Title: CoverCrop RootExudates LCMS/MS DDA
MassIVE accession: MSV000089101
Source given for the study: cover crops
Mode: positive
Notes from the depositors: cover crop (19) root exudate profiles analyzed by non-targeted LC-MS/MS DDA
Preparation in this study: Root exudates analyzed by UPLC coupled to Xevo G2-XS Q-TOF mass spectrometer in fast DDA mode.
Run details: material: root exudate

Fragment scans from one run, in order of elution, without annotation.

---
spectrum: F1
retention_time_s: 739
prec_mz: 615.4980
mz_array: [278.1822,211.0950,207.1341,539.3904,316.6866,571.4811,477.2925,101.0629,194.1153,315.9426,336.9409,252.1878,278.1999,188.1119,177.1163,327.2993,386.9742,559.2984,237.1504,351.1777,159.1053,448.4244]
intensity_array: [1.000,0.891,0.873,0.763,0.691,0.655,0.618,0.545,0.527,0.527,0.527,0.473,0.473,0.455,0.436,0.436,0.436,0.436,0.418,0.418,0.400,0.400]

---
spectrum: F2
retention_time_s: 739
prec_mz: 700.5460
mz_array: [133.0866,89.0593,683.5599,700.5497,265.1687,177.1174,683.5346,155.1800,640.4969,125.1396,358.3408,551.4473,265.1623,670.8597,177.1102,571.2094,459.2747,371.2297,357.3325,398.2593,659.9544,665.5287]
intensity_array: [1.000,0.600,0.559,0.372,0.354,0.299,0.265,0.261,0.214,0.205,0.195,0.181,0.162,0.153,0.139,0.135,0.130,0.126,0.121,0.121,0.121,0.121]

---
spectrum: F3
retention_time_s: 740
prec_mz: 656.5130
mz_array: [639.5159,177.1132,203.0756,133.0880,313.3159,639.4920,419.3855,415.2543,283.1729,133.0807,337.1852,617.3503,640.4879,156.1915,117.0958,225.2676,575.2060,178.1217,611.4064,161.1084,357.3341,319.2478]
intensity_array: [1.000,0.894,0.842,0.566,0.554,0.489,0.462,0.446,0.390,0.389,0.380,0.380,0.380,0.370,0.359,0.339,0.298,0.288,0.288,0.277,0.257,0.247]

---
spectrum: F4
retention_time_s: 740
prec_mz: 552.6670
mz_array: [229.1223,240.1679,310.3079,259.1269,81.0300,266.1587,327.1440,493.3838,278.1718,282.2130,339.1889,184.1391,195.1792,265.0976,509.4118,523.3190,337.2214,359.2175,384.2060,438.1737,470.4970,162.0203]
intensity_array: [1.000,0.982,0.714,0.643,0.571,0.536,0.518,0.464,0.428,0.428,0.428,0.393,0.393,0.375,0.375,0.375,0.357,0.357,0.357,0.357,0.357,0.321]

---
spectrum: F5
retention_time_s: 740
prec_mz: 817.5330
mz_array: [817.5396,735.4928,796.9573,596.1487,749.5585,749.5204,815.1980,399.2673,431.2411,432.2558,811.1198,761.5171,775.5397,809.4183,528.9640,563.3987,588.0077,481.1672,580.5129,732.4384,766.7142,781.4235]
intensity_array: [1.000,0.059,0.048,0.040,0.035,0.027,0.027,0.025,0.025,0.024,0.023,0.022,0.021,0.020,0.019,0.019,0.019,0.017,0.017,0.017,0.017,0.017]

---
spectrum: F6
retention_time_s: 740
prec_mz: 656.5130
mz_array: [639.5129,89.0601,221.1463,313.3096,133.0821,133.0879,177.1087,342.3881,133.0953,551.4627,656.5052,415.2649,134.0888,222.1398,615.4248,630.7386,291.2031,303.0842,97.1095,287.9561,265.1557,397.7717]
intensity_array: [1.000,0.728,0.715,0.612,0.437,0.387,0.381,0.297,0.291,0.275,0.273,0.261,0.255,0.242,0.242,0.206,0.200,0.182,0.164,0.164,0.152,0.152]

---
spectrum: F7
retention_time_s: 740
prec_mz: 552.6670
mz_array: [201.1698,547.3839,216.0798,436.2765,207.1367,125.0981,411.3793,508.3364,526.6443,117.0912,323.1204,512.3901,373.1771,373.2088,435.1956,273.1382,426.9281,499.4238,543.9549]
intensity_array: [1.000,0.559,0.492,0.475,0.458,0.424,0.407,0.390,0.390,0.356,0.356,0.356,0.339,0.339,0.322,0.305,0.305,0.305,0.305]

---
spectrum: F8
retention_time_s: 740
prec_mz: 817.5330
mz_array: [817.5349,475.7073,617.4557,321.1040,107.9663,260.1605,356.0640,799.5714,810.4538,593.3220,700.1043,579.5095,680.9376,734.9434,780.1501,674.8851,323.0887,674.9447,760.6830,85.0648,585.2814,633.5818]
intensity_array: [1.000,0.066,0.066,0.055,0.052,0.052,0.052,0.048,0.043,0.042,0.038,0.036,0.036,0.036,0.036,0.035,0.033,0.033,0.033,0.031,0.031,0.031]

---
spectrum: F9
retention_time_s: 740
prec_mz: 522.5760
mz_array: [425.3151,481.2574,213.1644,100.1153,421.3083,157.0009,217.0601,99.0893,200.8578,435.3351,482.3017,156.9488,162.9139,482.9650,131.0535,325.2025,83.0875,128.1043,185.0826,369.1327,208.1356,226.9332]
intensity_array: [1.000,0.955,0.939,0.735,0.694,0.673,0.673,0.551,0.531,0.531,0.531,0.510,0.490,0.490,0.449,0.449,0.429,0.429,0.429,0.429,0.408,0.408]

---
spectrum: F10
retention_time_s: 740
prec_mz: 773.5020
mz_array: [706.5208,224.1582,146.1118,658.1210,508.9983,175.1391,666.5281,715.3055,718.5233,687.9141,720.5473,89.0605,608.9019,430.7681,606.2919,446.2847,467.2813,476.4366,727.4157,732.9998]
intensity_array: [1.000,0.492,0.476,0.476,0.460,0.428,0.397,0.381,0.349,0.333,0.333,0.317,0.317,0.302,0.302,0.286,0.286,0.286,0.286,0.286]

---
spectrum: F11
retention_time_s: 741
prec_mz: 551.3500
mz_array: [384.1890,534.4093,380.7463,120.0904,289.1060,510.3300,334.2796,89.0617,393.2215,505.1217,115.0735,298.3505,299.0435,133.0850,371.7274,385.2587,85.1050,95.0831,97.0954,160.1196,230.1474,383.1727]
intensity_array: [1.000,0.875,0.800,0.775,0.775,0.750,0.725,0.625,0.600,0.575,0.525,0.525,0.525,0.500,0.500,0.500,0.450,0.450,0.450,0.450,0.450,0.450]

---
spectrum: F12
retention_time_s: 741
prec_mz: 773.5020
mz_array: [773.5094,717.8943,114.0715,542.1078,398.0290,412.8438,239.0248,127.0751,477.2989,314.8925,526.1459,534.6450,631.3627,720.4644,733.5164,274.1546,653.0762,701.4641,216.9118,347.2433,493.2581]
intensity_array: [1.000,0.035,0.030,0.027,0.025,0.025,0.024,0.022,0.022,0.021,0.021,0.021,0.021,0.021,0.021,0.020,0.020,0.020,0.019,0.019,0.019]

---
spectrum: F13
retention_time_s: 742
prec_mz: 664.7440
mz_array: [259.1828,492.2628,311.2901,539.3606,495.3007,536.3313,228.9601,171.0668,388.2296,533.3587,584.8761,535.3822,140.0647,217.1046,358.3153,429.2677,448.8383,629.4379]
intensity_array: [1.000,0.840,0.640,0.500,0.460,0.440,0.420,0.400,0.400,0.400,0.400,0.380,0.360,0.360,0.360,0.360,0.360,0.360]

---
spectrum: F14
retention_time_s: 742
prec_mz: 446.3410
mz_array: [389.3412,207.0410,302.2574,247.1782,332.2111,114.9903,209.1224,406.3285,406.2845,244.9935,284.2960,161.0214,406.2301,438.7165,223.0594,144.9989,243.0607,164.9283,321.2303,407.3206,245.9615,149.1322]
intensity_array: [1.000,0.804,0.726,0.706,0.706,0.608,0.608,0.608,0.589,0.530,0.490,0.470,0.470,0.470,0.451,0.431,0.431,0.412,0.412,0.392,0.373,0.353]

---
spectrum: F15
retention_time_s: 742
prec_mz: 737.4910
mz_array: [647.6773,140.0712,101.1012,397.3528,280.1682,669.5659,721.4240,564.3629,587.1279,677.5106,478.2738,685.4907,242.8467,323.1144,409.9642,421.0241,329.8611,635.4354,347.1669,371.1811,393.2180]
intensity_array: [1.000,0.208,0.182,0.182,0.151,0.151,0.151,0.145,0.138,0.138,0.132,0.132,0.126,0.126,0.126,0.126,0.120,0.120,0.113,0.113,0.113]

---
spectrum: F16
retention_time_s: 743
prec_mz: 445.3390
mz_array: [176.0375,405.2321,279.8409,361.2242,150.1078,73.0508,405.2956,278.2242,132.9859,242.9482,399.3123,347.7340,390.3509]
intensity_array: [1.000,0.729,0.714,0.629,0.543,0.529,0.515,0.443,0.371,0.357,0.271,0.257,0.257]

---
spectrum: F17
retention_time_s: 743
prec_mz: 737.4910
mz_array: [737.4923,513.1113,620.1713,638.8840,471.2341,640.5355,64.9757,289.1366,315.2106,397.2012,447.3837,526.4694,719.5468,207.1642,241.0545,384.9180,474.2954,630.0196]
intensity_array: [1.000,0.088,0.069,0.067,0.065,0.060,0.058,0.045,0.043,0.043,0.043,0.043,0.043,0.039,0.039,0.039,0.039,0.039]

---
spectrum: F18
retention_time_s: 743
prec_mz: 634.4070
mz_array: [605.8849,597.3019,619.7074,571.1513,396.9847,619.5154,431.0808,549.3493,612.9050,319.8210,451.3271,588.4324,561.3943,203.0282,622.3776,124.0833,588.3952,133.0858,395.1042,594.2897,614.7092,360.9228]
intensity_array: [1.000,0.846,0.846,0.730,0.692,0.692,0.654,0.500,0.500,0.481,0.481,0.481,0.462,0.442,0.442,0.423,0.423,0.404,0.404,0.404,0.404,0.384]

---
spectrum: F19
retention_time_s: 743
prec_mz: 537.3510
mz_array: [537.3528,282.2800,497.2096,81.0700,496.2984,340.2294,502.4817,295.2035,479.2677,413.2960,273.1477,311.1766,497.2906,283.1738,493.2783,455.2501,333.1139,403.0264,418.3421,520.3365,216.9370,479.3933]
intensity_array: [1.000,0.409,0.390,0.380,0.380,0.361,0.352,0.342,0.333,0.304,0.285,0.266,0.266,0.257,0.257,0.238,0.228,0.228,0.228,0.228,0.219,0.219]

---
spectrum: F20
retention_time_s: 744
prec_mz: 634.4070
mz_array: [469.8671,608.0082,335.1005,536.0477,223.1131,102.0636,316.2609,456.2251,566.1384,339.7773,568.3875,605.3786,144.0809,243.9458,408.3130,502.4972,570.3971,593.2221,590.1887,357.1212,399.0503,617.2748]
intensity_array: [1.000,0.898,0.674,0.674,0.653,0.612,0.572,0.572,0.551,0.510,0.510,0.510,0.490,0.490,0.490,0.490,0.490,0.490,0.469,0.449,0.449,0.449]

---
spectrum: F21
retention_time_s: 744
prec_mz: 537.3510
mz_array: [496.3032,459.4132,380.3546,497.3036,418.2574,537.3445,97.1024,497.2834,272.9767,176.1262,350.2187,110.1088,497.3601,243.0162,336.0033,335.1985,190.2084,366.2013,124.0712,331.1927,176.1186,221.1154]
intensity_array: [1.000,0.479,0.444,0.387,0.352,0.328,0.289,0.275,0.268,0.212,0.211,0.204,0.197,0.190,0.190,0.183,0.176,0.169,0.166,0.162,0.161,0.148]

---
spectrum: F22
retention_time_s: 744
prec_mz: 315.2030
mz_array: [259.1682,260.1731,244.1478,300.2118,315.2067,258.1278,301.1127]
intensity_array: [1.000,0.320,0.090,0.072,0.072,0.070,0.046]

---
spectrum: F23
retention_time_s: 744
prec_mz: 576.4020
mz_array: [264.1636,447.3227,100.0530,549.2959,478.2836,115.1099,448.3373,250.1370,334.0927,475.3891,208.2316,415.0372,503.4033,312.1536,450.4022,276.9123]
intensity_array: [1.000,0.383,0.254,0.214,0.164,0.154,0.154,0.149,0.149,0.124,0.119,0.114,0.114,0.109,0.109,0.104]

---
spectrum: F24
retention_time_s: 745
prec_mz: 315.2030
mz_array: [259.1693,300.2117,260.1780,315.1987,289.9996,299.2051,272.1299,203.1009,260.1651,285.1762]
intensity_array: [1.000,0.113,0.110,0.109,0.078,0.078,0.068,0.058,0.053,0.050]

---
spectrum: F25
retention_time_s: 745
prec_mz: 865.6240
mz_array: [865.6208,244.1600,586.4138,659.4109,848.6728,410.2801,89.0634,775.5312,518.9269,504.0117,766.4875,775.4884,471.2385,538.8904,527.2656,847.5699,717.4627,101.0980,470.0688,842.5496,249.0591,359.7706]
intensity_array: [1.000,0.069,0.064,0.064,0.064,0.058,0.056,0.054,0.050,0.048,0.048,0.048,0.046,0.046,0.044,0.040,0.039,0.037,0.037,0.037,0.035,0.035]

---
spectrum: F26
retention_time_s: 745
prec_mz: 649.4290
mz_array: [229.1262,390.1683,631.4495,446.2106,422.1881,272.7768,632.3977,505.2804,520.3040,604.2523,617.4465,521.3619,175.0334,305.1730,373.3326,412.0734,425.2708,426.0223,460.7393,112.1123,608.3812,250.0723]
intensity_array: [1.000,0.758,0.655,0.638,0.621,0.534,0.500,0.483,0.483,0.483,0.448,0.431,0.397,0.397,0.397,0.397,0.397,0.379,0.379,0.362,0.362,0.345]

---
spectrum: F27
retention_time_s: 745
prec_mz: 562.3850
mz_array: [236.1249,526.3649,241.0358,263.1605,365.2575,395.2241,466.4606,499.3793,481.8087,264.1253,350.0581,463.1830,469.8227,475.7415,387.3120,445.3597,119.0848,217.0815,255.1707,328.1786,371.9631,221.1103]
intensity_array: [1.000,0.705,0.637,0.637,0.637,0.637,0.614,0.591,0.568,0.546,0.546,0.546,0.546,0.523,0.500,0.500,0.478,0.478,0.478,0.478,0.478,0.455]

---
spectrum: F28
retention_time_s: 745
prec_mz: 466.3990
mz_array: [348.3297,343.2011,166.1597,427.2445,156.0608,425.2123,180.1850,252.1512,100.9381,353.7343,426.3344,197.1134,365.1984,426.1843,133.0921,385.1838,109.0992,299.1273,158.9713,193.0957,329.1835,202.0285]
intensity_array: [1.000,0.393,0.160,0.141,0.125,0.117,0.106,0.103,0.101,0.101,0.092,0.084,0.084,0.082,0.079,0.076,0.073,0.073,0.071,0.071,0.071,0.068]

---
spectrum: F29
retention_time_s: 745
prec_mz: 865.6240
mz_array: [767.6872,124.0983,760.4184,439.3359,829.5535,779.4199,567.2162,710.8502,729.4363,820.5010,825.3574,600.3770,430.9409,797.6874,823.0145,173.1487,208.1249,234.0242,521.7778,784.8938,161.1213,447.2592]
intensity_array: [1.000,0.693,0.667,0.372,0.372,0.359,0.346,0.321,0.321,0.321,0.321,0.295,0.269,0.269,0.269,0.256,0.256,0.256,0.256,0.256,0.244,0.244]

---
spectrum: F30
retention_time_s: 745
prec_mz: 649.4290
mz_array: [649.4272,197.0931,614.4066,101.0977,303.0676,433.3256,643.7318,521.2836,525.3250,556.2409,183.0974,348.8910,369.2167,504.4031,248.0910,308.9447,612.1399,578.0588,99.0784,314.0894,355.1260,462.3321]
intensity_array: [1.000,0.149,0.149,0.139,0.139,0.129,0.129,0.124,0.120,0.115,0.109,0.105,0.105,0.105,0.100,0.100,0.100,0.095,0.090,0.090,0.090,0.090]

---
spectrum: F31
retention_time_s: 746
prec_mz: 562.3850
mz_array: [378.2066,184.1138,450.3059,439.8140,101.0620,306.9710,395.2348,219.1015,481.4248,440.8075,494.3602,195.0514,515.4374,514.2417,175.1438,225.1068,416.2365,539.3402,160.0117,486.2729,157.0840,227.1795]
intensity_array: [1.000,0.927,0.891,0.727,0.701,0.655,0.636,0.618,0.618,0.600,0.600,0.509,0.473,0.455,0.436,0.436,0.436,0.436,0.418,0.418,0.400,0.400]

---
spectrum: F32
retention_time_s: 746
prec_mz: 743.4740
mz_array: [743.4799,690.7325,418.2562,602.7614,621.4333,80.9501,195.0127,643.3011,411.9812,563.2042,597.3878,611.2545,619.4292,651.0129,295.0386,541.9520,453.2516,715.4811,313.1637,637.4391,725.6317,730.6352]
intensity_array: [1.000,0.130,0.041,0.037,0.035,0.034,0.034,0.034,0.033,0.033,0.031,0.031,0.031,0.031,0.030,0.030,0.029,0.029,0.027,0.027,0.027,0.027]

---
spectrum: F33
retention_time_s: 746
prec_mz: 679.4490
mz_array: [639.0355,566.5388,583.3841,505.3561,496.0679,512.1796,229.1508,175.1300,619.4545,150.9999,331.2085,367.3392,495.5022,375.2813,175.1373,296.1036,413.1941,612.4099]
intensity_array: [1.000,0.952,0.855,0.597,0.468,0.387,0.371,0.339,0.339,0.323,0.323,0.323,0.323,0.307,0.290,0.290,0.290,0.290]

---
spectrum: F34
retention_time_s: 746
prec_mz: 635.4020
mz_array: [635.3954,302.1208,608.3937,237.1265,449.2976,617.4658,204.1785,121.0500,516.5852,431.2523,275.1160,452.3122,618.3417,251.1637,261.1730,588.5173,141.0699,577.2280,106.0708,573.5443,595.4006,307.2772]
intensity_array: [1.000,0.719,0.648,0.486,0.425,0.364,0.334,0.304,0.284,0.273,0.263,0.263,0.263,0.243,0.243,0.243,0.233,0.233,0.223,0.223,0.223,0.213]

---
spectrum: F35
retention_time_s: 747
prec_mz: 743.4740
mz_array: [743.4825,690.6136,549.9452,415.0483,715.4504,483.1465,166.0572,195.0096,126.9706,549.4866,726.4400,515.2217,697.6308,383.2392,231.1236,471.0288,645.5332,619.4291,702.9584,428.0894,572.4575,734.0024]
intensity_array: [1.000,0.089,0.085,0.079,0.073,0.067,0.057,0.057,0.051,0.051,0.051,0.049,0.049,0.047,0.045,0.045,0.045,0.043,0.043,0.041,0.041,0.041]

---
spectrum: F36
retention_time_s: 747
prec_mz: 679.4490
mz_array: [660.4194,175.1354,652.5717,617.4755,638.3350,329.3156,363.1580,570.9823,633.2971,319.1472,383.0705,551.8179,223.8825,604.4748,389.2447,528.3660,545.0441,592.7024,311.2471,312.8517,487.2781,621.8231]
intensity_array: [1.000,0.968,0.661,0.484,0.484,0.468,0.435,0.419,0.419,0.355,0.355,0.355,0.339,0.339,0.322,0.322,0.322,0.322,0.306,0.306,0.290,0.290]

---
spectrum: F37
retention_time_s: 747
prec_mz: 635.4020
mz_array: [477.3098,59.0547,530.9810,602.7897,431.2184,616.0677,304.1871,190.1164,274.0507,323.1185,593.5307,527.3770,430.1910,431.2524,475.2958,279.0967,375.2126,401.3497,507.2055]
intensity_array: [1.000,0.803,0.571,0.553,0.518,0.518,0.500,0.428,0.393,0.393,0.393,0.375,0.339,0.339,0.339,0.321,0.321,0.321,0.321]

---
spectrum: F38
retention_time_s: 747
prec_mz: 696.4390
mz_array: [311.2961,117.0915,124.9431,315.1793,268.1745,499.8344,185.0845,291.2111,193.1119,107.0820,334.2705,59.0527,633.4308,661.4820,591.8674,673.9528,331.2124,463.2932,310.1069,312.2879,312.3075,410.8593]
intensity_array: [1.000,0.384,0.215,0.198,0.177,0.177,0.160,0.135,0.122,0.114,0.114,0.110,0.110,0.105,0.101,0.101,0.097,0.097,0.093,0.093,0.093,0.093]

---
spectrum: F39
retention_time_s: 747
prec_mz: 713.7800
mz_array: [669.4285,175.1212,589.2974,657.1682,231.1552,563.3437,671.9293,162.9011,227.2456,615.5303,709.0001,427.1241,632.9420,166.1296,206.9915,361.6979,382.1748,489.3489,640.3638,665.4354]
intensity_array: [1.000,0.806,0.806,0.774,0.742,0.742,0.709,0.645,0.645,0.645,0.645,0.613,0.613,0.581,0.581,0.581,0.581,0.581,0.581,0.581]

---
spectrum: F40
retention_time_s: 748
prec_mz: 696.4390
mz_array: [311.2972,273.1982,311.2859,185.0886,221.1164,352.2267,634.5125,440.2468,534.8290,635.7397,539.3433,87.0459,312.2997,430.2384,437.9417,533.2800,612.4100,337.0381,159.1430,186.1212,215.1421,255.0912]
intensity_array: [1.000,0.438,0.428,0.189,0.189,0.165,0.145,0.122,0.117,0.117,0.113,0.104,0.100,0.100,0.096,0.096,0.096,0.092,0.088,0.088,0.088,0.088]

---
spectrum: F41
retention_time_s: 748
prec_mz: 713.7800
mz_array: [242.1154,683.0776,685.9680,704.3992,685.4481,502.2465,580.1841,404.3648,668.4512,695.6112,277.0179,586.6909,174.1243,177.1249,233.1804,405.4782,443.2069,486.1317,566.9288,672.4631,673.0927]
intensity_array: [1.000,1.000,0.967,0.934,0.900,0.833,0.833,0.800,0.733,0.700,0.667,0.667,0.600,0.600,0.600,0.600,0.600,0.600,0.600,0.600,0.600]

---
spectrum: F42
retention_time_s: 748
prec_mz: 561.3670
mz_array: [439.8114,136.1228,363.2743,243.1036,444.0556,446.4318,278.2115,543.4534,101.0587,249.1182,240.1919,297.1906,121.0033,249.2144,333.2762,500.4591,503.2827,268.8971,283.1263,319.0056,433.2953,451.2280]
intensity_array: [1.000,0.975,0.850,0.775,0.724,0.724,0.700,0.700,0.650,0.650,0.625,0.625,0.600,0.550,0.525,0.525,0.525,0.500,0.500,0.500,0.500,0.500]

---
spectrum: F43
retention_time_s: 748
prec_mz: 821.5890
mz_array: [393.8500,680.7913,730.4231,452.0319,309.2880,620.9591,239.1476,328.0701,368.2213,507.3359,587.1688,653.3779,686.4250,765.4138,782.3862,173.1121,481.8235,117.0536,299.2796,395.3157,423.9755,454.2658]
intensity_array: [1.000,0.914,0.739,0.674,0.544,0.500,0.478,0.457,0.457,0.457,0.457,0.457,0.457,0.457,0.457,0.435,0.435,0.413,0.413,0.413,0.413,0.413]

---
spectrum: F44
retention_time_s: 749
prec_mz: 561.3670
mz_array: [561.3598,259.0851,224.1034,437.8039,474.9214,214.1306,417.7990,521.3059,550.9192,292.2378,183.0893,418.2353,343.1523,435.2673,436.8760,349.2051,439.8032,467.9222,478.1358,516.2855,284.2876,435.3109]
intensity_array: [1.000,0.620,0.395,0.338,0.306,0.258,0.258,0.242,0.242,0.234,0.209,0.201,0.193,0.193,0.177,0.161,0.161,0.161,0.161,0.161,0.153,0.153]

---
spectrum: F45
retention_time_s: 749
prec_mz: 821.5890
mz_array: [821.5929,803.5082,706.3787,623.7107,646.0783,636.4724,750.4738,648.3794,750.9620,770.2823,423.2493,817.6281,357.0063,504.9855,133.0964,369.2055,781.5251,502.7104,570.6747,663.7074,768.5304,780.9566]
intensity_array: [1.000,0.057,0.040,0.035,0.031,0.028,0.027,0.024,0.024,0.024,0.023,0.023,0.022,0.022,0.021,0.021,0.021,0.020,0.020,0.020,0.020,0.020]

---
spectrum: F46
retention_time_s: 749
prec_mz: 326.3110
mz_array: [256.2628,285.1017,96.0960,119.0406,171.0611,184.1076,112.1174,269.1203,283.1489,102.0889,257.2690,306.7209,286.1017,312.1537,215.9004,257.1039,110.0292,196.0673,214.1731,214.2102,180.0276,215.1365]
intensity_array: [1.000,0.818,0.312,0.221,0.214,0.208,0.175,0.169,0.169,0.156,0.156,0.156,0.143,0.143,0.136,0.136,0.130,0.130,0.130,0.130,0.123,0.123]

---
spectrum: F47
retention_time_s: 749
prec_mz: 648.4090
mz_array: [204.0779,348.1707,225.1887,138.1008,413.0209,535.7152,611.4794,135.0849,282.2276,294.6905,336.1685,373.2489,216.9304,548.8514,361.1870,504.2539,422.9762,505.3687,581.2710,166.0869,187.1188,102.0610]
intensity_array: [1.000,0.630,0.534,0.520,0.479,0.452,0.411,0.383,0.383,0.383,0.356,0.356,0.329,0.329,0.315,0.301,0.288,0.288,0.288,0.274,0.274,0.260]

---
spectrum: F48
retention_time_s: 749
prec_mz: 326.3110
mz_array: [256.2665,285.0991,310.1544,256.2549,279.1571,87.0240,89.0803,81.0705,119.0876,105.0675,83.0905,102.0974,254.1948,88.1089,116.1074,172.1740,226.0715,229.0716,204.0740,204.8604,211.0895,238.2545]
intensity_array: [1.000,0.229,0.194,0.171,0.167,0.144,0.144,0.126,0.126,0.122,0.117,0.113,0.108,0.104,0.104,0.099,0.095,0.095,0.090,0.090,0.090,0.090]

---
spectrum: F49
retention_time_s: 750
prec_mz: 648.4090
mz_array: [648.4099,543.3573,619.4036,613.4258,630.7552,615.4078,618.4874,415.2769,557.3147,631.3553,253.0785,462.3000,498.1725,545.0293,515.0804,612.4958,323.2259,532.2160,554.3464,607.3828,394.0355,500.3099]
intensity_array: [1.000,0.242,0.173,0.136,0.136,0.096,0.096,0.093,0.083,0.083,0.080,0.080,0.080,0.076,0.073,0.073,0.070,0.066,0.066,0.066,0.063,0.063]

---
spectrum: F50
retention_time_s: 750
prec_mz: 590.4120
mz_array: [481.1726,417.2192,232.1708,115.0751,108.0846,529.9335,573.5353,573.5057,192.1122,368.2957,464.3113,312.3163,233.1763,108.0917,408.4172,415.2838,87.0469,491.1217,531.3283,273.2104,418.2829,544.3870]
intensity_array: [1.000,0.953,0.922,0.609,0.607,0.516,0.453,0.438,0.406,0.406,0.406,0.391,0.375,0.361,0.344,0.344,0.328,0.328,0.328,0.313,0.313,0.313]

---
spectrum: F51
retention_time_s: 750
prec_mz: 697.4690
mz_array: [469.2986,165.1030,664.9926,215.1437,687.4442,131.0696,501.2416,537.3417,476.3018,179.1190,90.9761,606.6580,303.2071,476.8663,372.2370,475.2718,561.3582,616.9601,620.7366,589.4395,470.3575,663.9288]
intensity_array: [1.000,0.968,0.742,0.726,0.726,0.661,0.484,0.484,0.452,0.419,0.403,0.403,0.371,0.355,0.339,0.339,0.339,0.339,0.339,0.323,0.306,0.306]

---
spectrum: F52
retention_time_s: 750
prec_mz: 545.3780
mz_array: [107.9681,239.2314,123.9525,362.1974,119.0467,500.4119,463.3329,227.2183,245.0460,111.0849,82.9495,323.1898,504.9816,505.3278,208.1302,210.1897,289.1030,167.0908,217.1168,516.8258]
intensity_array: [1.000,0.750,0.722,0.722,0.694,0.667,0.639,0.611,0.611,0.583,0.556,0.556,0.556,0.556,0.528,0.528,0.528,0.500,0.500,0.500]

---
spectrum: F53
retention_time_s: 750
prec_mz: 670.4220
mz_array: [670.4309,409.2776,157.1670,311.3073,233.1790,158.0915,612.3861,241.1328,443.1481,526.9970,542.6164,405.3245,169.1927,146.1149,251.1753,560.2538,573.4869,175.1291,331.0416,238.1598,133.0866,237.1462]
intensity_array: [1.000,0.092,0.077,0.055,0.053,0.052,0.052,0.045,0.045,0.045,0.045,0.040,0.039,0.036,0.036,0.036,0.034,0.031,0.030,0.028,0.027,0.027]

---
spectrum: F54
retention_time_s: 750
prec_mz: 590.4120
mz_array: [297.1120,573.3817,309.0551,107.0891,256.9726,572.7039,309.2917,556.3105,403.3260,573.3109,373.2220,435.9303,216.9120,446.2770,251.1580,507.2646,468.2476,281.1423,297.0244,378.3102,497.9131,573.5408]
intensity_array: [1.000,0.750,0.696,0.661,0.518,0.500,0.446,0.446,0.429,0.429,0.411,0.411,0.393,0.393,0.357,0.357,0.339,0.321,0.321,0.321,0.321,0.321]

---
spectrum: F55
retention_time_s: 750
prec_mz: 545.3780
mz_array: [505.3061,341.2998,504.3755,371.2066,450.1092,327.2585,470.3605,473.9709,447.2994,273.1140,175.1598,504.9716,517.3561,417.3328,482.5519,501.4307,161.0154,254.2078,488.3349,331.9938,429.3386,303.1594]
intensity_array: [1.000,0.872,0.702,0.660,0.660,0.638,0.638,0.638,0.617,0.596,0.574,0.574,0.574,0.553,0.553,0.532,0.511,0.511,0.511,0.489,0.468,0.447]

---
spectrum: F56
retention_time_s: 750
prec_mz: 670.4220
mz_array: [289.2055,468.2265,647.9326,115.0735,117.0895,551.5045,414.2159,89.0615,578.7383,57.0745,289.9246,502.2980,667.4072,350.2464,389.2199,455.1310,469.3535,583.9492,597.3578]
intensity_array: [1.000,0.819,0.486,0.375,0.333,0.333,0.305,0.291,0.291,0.278,0.264,0.264,0.264,0.250,0.250,0.250,0.250,0.250,0.250]

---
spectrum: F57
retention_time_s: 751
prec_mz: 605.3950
mz_array: [605.4017,549.3901,396.8542,516.2080,589.2034,190.0525,395.1453,547.3495,212.0652,471.7805,289.1830,521.3848,525.2424,306.9234,528.3138,385.8323,395.1913,563.8182,159.0582,242.1441,464.1906]
intensity_array: [1.000,0.142,0.133,0.112,0.109,0.103,0.103,0.091,0.085,0.085,0.073,0.073,0.073,0.064,0.064,0.061,0.061,0.061,0.058,0.055,0.055]

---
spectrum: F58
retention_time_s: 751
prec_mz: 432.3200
mz_array: [390.6544,390.9904,107.0839,387.8408,181.9563,234.0736,345.2653,144.9926,292.9669,411.2367,263.0288,143.0865,297.2625,93.0292,182.1186,192.0948,154.0884,231.0649,277.2180,316.1997,144.9989,214.0143]
intensity_array: [1.000,0.942,0.750,0.634,0.596,0.596,0.596,0.581,0.558,0.558,0.538,0.481,0.481,0.462,0.462,0.462,0.442,0.442,0.442,0.442,0.423,0.423]

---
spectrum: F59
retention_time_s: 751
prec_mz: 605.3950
mz_array: [438.2338,210.1861,586.7166,591.9344,437.2166,566.3622,560.3305,267.1820,575.8689,137.0607,478.7958,296.1471,91.0526,309.2973,377.3391,478.8429,587.3647,587.5058,589.4612,285.0092,596.3785,369.1760]
intensity_array: [1.000,0.805,0.708,0.708,0.683,0.658,0.634,0.585,0.585,0.561,0.537,0.512,0.488,0.488,0.488,0.488,0.488,0.488,0.488,0.463,0.463,0.439]

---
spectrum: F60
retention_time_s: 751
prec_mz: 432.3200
mz_array: [415.3618,391.2961,232.0726,187.0483,343.3080,105.0687,150.1068,392.9245,280.1749,163.1136,177.0709,321.1261,393.1005,223.0939,333.2719,350.2960,184.8915,305.2877,125.0193,187.0389,245.0778]
intensity_array: [1.000,0.938,0.769,0.619,0.569,0.508,0.477,0.446,0.385,0.369,0.369,0.338,0.323,0.308,0.308,0.308,0.292,0.292,0.277,0.277,0.277]

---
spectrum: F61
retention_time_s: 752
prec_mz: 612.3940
mz_array: [421.2711,81.0766,472.5537,179.0543,487.0857,525.2736,208.0990,409.3256,418.2858,152.1150,540.9169,313.2805,523.2540,268.9994,550.4632,252.9390,283.2710,219.0965,298.2019,326.9284,549.4133,308.9548]
intensity_array: [1.000,0.978,0.913,0.739,0.717,0.717,0.674,0.674,0.674,0.609,0.587,0.565,0.543,0.522,0.522,0.500,0.500,0.478,0.478,0.456,0.456,0.435]

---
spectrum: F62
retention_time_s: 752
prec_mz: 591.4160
mz_array: [139.0839,278.1844,175.1344,523.3287,321.1115,548.3807,490.3416,489.4720,173.0631,335.2047,259.0273,299.1209,156.1396,477.2917,501.4431,380.9769,259.1221,280.1836,317.1802,342.0108,231.0670,279.1719]
intensity_array: [1.000,0.837,0.814,0.814,0.768,0.721,0.698,0.651,0.628,0.581,0.558,0.558,0.535,0.535,0.512,0.465,0.442,0.442,0.442,0.442,0.419,0.419]

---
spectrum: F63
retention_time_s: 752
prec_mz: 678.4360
mz_array: [678.4370,470.3803,392.8881,255.1682,101.1017,641.9326,113.1074,335.2599,397.3144,393.1713,126.9706,391.1961,131.0704,263.1840,535.3151,564.5144,669.9172,341.0880,437.2899,227.1279,450.2352,497.2224]
intensity_array: [1.000,0.206,0.084,0.081,0.078,0.070,0.067,0.067,0.067,0.064,0.061,0.061,0.058,0.058,0.058,0.058,0.058,0.055,0.055,0.052,0.052,0.052]
